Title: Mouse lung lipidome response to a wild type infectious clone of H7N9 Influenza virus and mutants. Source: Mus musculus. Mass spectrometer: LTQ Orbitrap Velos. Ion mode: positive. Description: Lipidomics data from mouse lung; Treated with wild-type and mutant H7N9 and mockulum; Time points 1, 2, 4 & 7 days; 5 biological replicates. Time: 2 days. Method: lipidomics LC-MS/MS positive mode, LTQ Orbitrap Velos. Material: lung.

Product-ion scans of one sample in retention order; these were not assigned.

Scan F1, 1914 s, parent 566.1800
# Abundant
548.540, 521.304
# Less abundant
547.536, 371.123, 506.448, 520.551, 508.353
# Low abundance
372.025, 503.033, 184.048, 281.041, 223.086, 299.025, 468.393, 505.386, 549.678, 463.547, 425.469

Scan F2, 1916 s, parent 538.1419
# Abundant
104.107, 301.059, 149.045, 299.061
# Less abundant
417.035, 283.048, 281.051, 184.073, 282.052, 346.974, 300.063
# Low abundance
419.853, 151.041, 361.026, 478.866, 167.056, 343.017, 328.963

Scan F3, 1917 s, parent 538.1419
# Abundant
521.078
# Less abundant
505.104
# Low abundance
283.018, 280.988, 493.386, 282.065, 519.758

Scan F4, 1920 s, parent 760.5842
# Abundant
183.992
# Less abundant
575.499, 715.426
# Low abundance
505.104, 742.473, 281.065, 504.173, 283.101, 502.989, 431.127, 282.019, 743.388

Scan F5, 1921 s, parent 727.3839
# Abundant
669.305
# Less abundant
629.631, 654.389, 709.329, 607.590
# Low abundance
667.796, 682.573, 653.359, 363.375

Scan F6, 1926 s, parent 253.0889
# Abundant
235.146, 211.003
# Less abundant
195.016, 217.185
# Low abundance
193.125, 197.069, 207.194, 151.179, 179.051, 169.069, 135.134, 175.012, 123.162, 225.242, 211.863, 236.136, 111.054

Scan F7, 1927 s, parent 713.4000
# Abundant
655.398, 695.476
# Less abundant
615.589, 704.096, 583.449, 668.774, 654.329
# Low abundance
349.286, 650.625, 505.290, 528.544, 653.495, 639.331, 491.389, 417.192, 507.397, 678.638, 590.641

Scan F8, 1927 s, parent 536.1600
# Abundant
299.062, 281.051, 149.045
# Less abundant
415.036, 344.976
# Low abundance
359.028, 221.084, 167.055, 341.018, 223.063, 326.966, 147.065, 239.095, 225.043

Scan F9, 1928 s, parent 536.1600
# Abundant
519.092
# Less abundant
503.097, 280.988

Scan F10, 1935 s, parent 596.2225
# Abundant
519.099
# Less abundant
371.044, 579.475, 533.384, 578.424
# Low abundance
551.514, 503.189, 541.282, 519.723, 491.219

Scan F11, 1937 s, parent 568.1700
# Abundant
523.351
# Less abundant
505.435, 550.518, 519.196, 551.315, 522.571
# Low abundance
371.140, 447.222, 487.284, 549.585, 510.499, 508.379, 427.231, 477.385, 481.264, 526.038, 418.227

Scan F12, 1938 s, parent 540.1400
# Abundant
523.260, 495.322, 477.536
# Less abundant
522.421, 507.170
# Low abundance
459.461, 521.523, 482.297, 283.069, 337.315, 441.503, 255.247, 282.133, 476.726, 355.367, 367.137, 435.357, 483.261
